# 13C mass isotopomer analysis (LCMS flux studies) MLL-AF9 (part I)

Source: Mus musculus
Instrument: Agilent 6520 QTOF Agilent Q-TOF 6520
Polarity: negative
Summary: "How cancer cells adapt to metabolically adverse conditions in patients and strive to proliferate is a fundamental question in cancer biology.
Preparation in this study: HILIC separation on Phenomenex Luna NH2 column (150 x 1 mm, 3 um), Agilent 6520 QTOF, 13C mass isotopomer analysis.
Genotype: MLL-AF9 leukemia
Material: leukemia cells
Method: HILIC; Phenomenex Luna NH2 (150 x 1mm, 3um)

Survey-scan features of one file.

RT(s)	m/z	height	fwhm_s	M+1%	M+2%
404	850.602	1.3e3	7	-	-
404	528.110	1.2e3	13	-	-
405	804.544	1.3e3	40	-	-
406	181.069	3.4e3	49	-	-
406	286.100	2.3e3	84	-	-
406	196.027	1.5e3	22	-	-
407	236.174	1.3e3	31	-	-
410	317.117	1.9e3	61	-	-
411	271.096	4.9e3	30	-	-
412	251.103	2.2e3	30	-	-
413	980.569	2.0e3	44	-	-
415	1028.567	1.4e3	36	-	-
417	501.058	4.1e3	4	-	-
417	825.584	1.2e3	32	-	-
417	1105.582	1.2e3	23	54	-
418	168.041	1.6e3	26	-	-
418	425.202	1.4e3	58	-	-
419	286.977	2.0e3	34	-	-
420	646.046	2.3e3	26	-	-
420	763.571	2.3e3	10	-	-
421	1008.583	1.6e3	45	-	-
422	778.135	2.3e3	33	28	-
422	127.007	1.4e3	31	-	-
422	467.164	1.3e3	34	-	-
423	771.061	3.2e3	25	25	36
423	250.024	2.6e3	25	-	-
424	653.119	2.7e3	38	-	-
424	418.000	1.8e3	40	-	-
424	543.014	1.7e3	39	-	-
424	1131.198	1.6e3	19	-	-
425	874.095	4.5e3	20	33	43
425	881.168	3.6e3	22	37	-
425	251.019	3.4e3	27	-	-
425	528.106	2.6e3	45	-	-
425	1006.183	2.1e3	19	36	38
425	243.083	2.0e3	39	-	-
425	345.097	1.6e3	9	-	-
426	1006.584	5.4e3	32	57	-
426	79.957	5.1e3	31	-	-
426	1131.600	3.0e3	26	57	35
426	751.077	2.7e3	21	-	-
426	896.074	2.0e3	26	-	-
426	390.825	1.7e3	34	-	-
426	903.150	1.5e3	25	-	-
426	399.052	1.5e3	40	-	-
426	999.107	1.5e3	19	-	-
427	756.153	5.3e3	25	29	25
427	997.013	4.0e3	4	-	-
427	374.035	3.1e3	23	-	-
427	727.995	1.4e3	31	-	-
427	396.017	1.2e3	26	-	-
428	1032.598	1.8e3	25	51	-
429	750.081	2.2e3	17	-	-
429	321.074	2.0e3	40	-	-
429	395.272	1.4e3	31	-	-
429	610.484	1.4e3	12	-	-
430	227.199	1.3e3	58	-	-
430	735.534	1.2e3	50	-	-
431	506.124	3.9e3	34	-	-
431	800.550	1.4e3	30	-	-
431	326.033	1.2e3	40	-	-
432	383.108	3.5e3	40	-	-
432	503.092	1.4e3	14	-	-
432	395.094	1.3e3	59	-	-
433	666.595	2.3e3	117	50	70
433	588.474	1.5e3	39	53	-
434	871.550	2.6e3	53	-	-
434	847.552	2.1e3	19	-	-
434	517.147	1.8e3	30	-	-
434	733.546	1.2e3	22	-	-
434	873.448	1.2e3	26	-	-
435	908.586	5.2e3	36	-	-
435	763.226	1.4e3	33	-	-
435	424.788	1.4e3	55	-	-
436	801.562	1.6e3	78	-	-
436	707.522	1.4e3	7	49	-
437	660.585	1.9e3	133	-	-
437	815.559	1.3e3	31	-	-
437	852.543	1.3e3	39	-	-
438	647.465	4.5e3	45	-	-
439	838.537	1.9e3	20	-	-
439	439.067	1.8e3	32	-	-
440	181.965	5.6e3	63	-	-
440	345.094	1.6e3	19	-	-
440	939.530	1.4e3	59	-	-
440	701.507	1.4e3	48	-	-
441	673.482	3.5e3	44	41	48
441	845.561	3.4e3	73	-	-
441	826.572	2.6e3	50	-	-
441	132.011	1.7e3	21	-	-
441	677.545	1.7e3	37	66	-
442	984.572	4.1e3	32	-	-
442	183.961	2.0e3	65	-	-
442	761.547	1.9e3	40	-	-
442	445.134	1.2e3	10	-	-
443	187.106	4.6e3	28	13	-
443	740.542	3.3e3	24	-	-
443	648.468	2.0e3	41	46	-
443	912.566	1.9e3	52	-	-
443	168.042	1.9e3	32	-	-
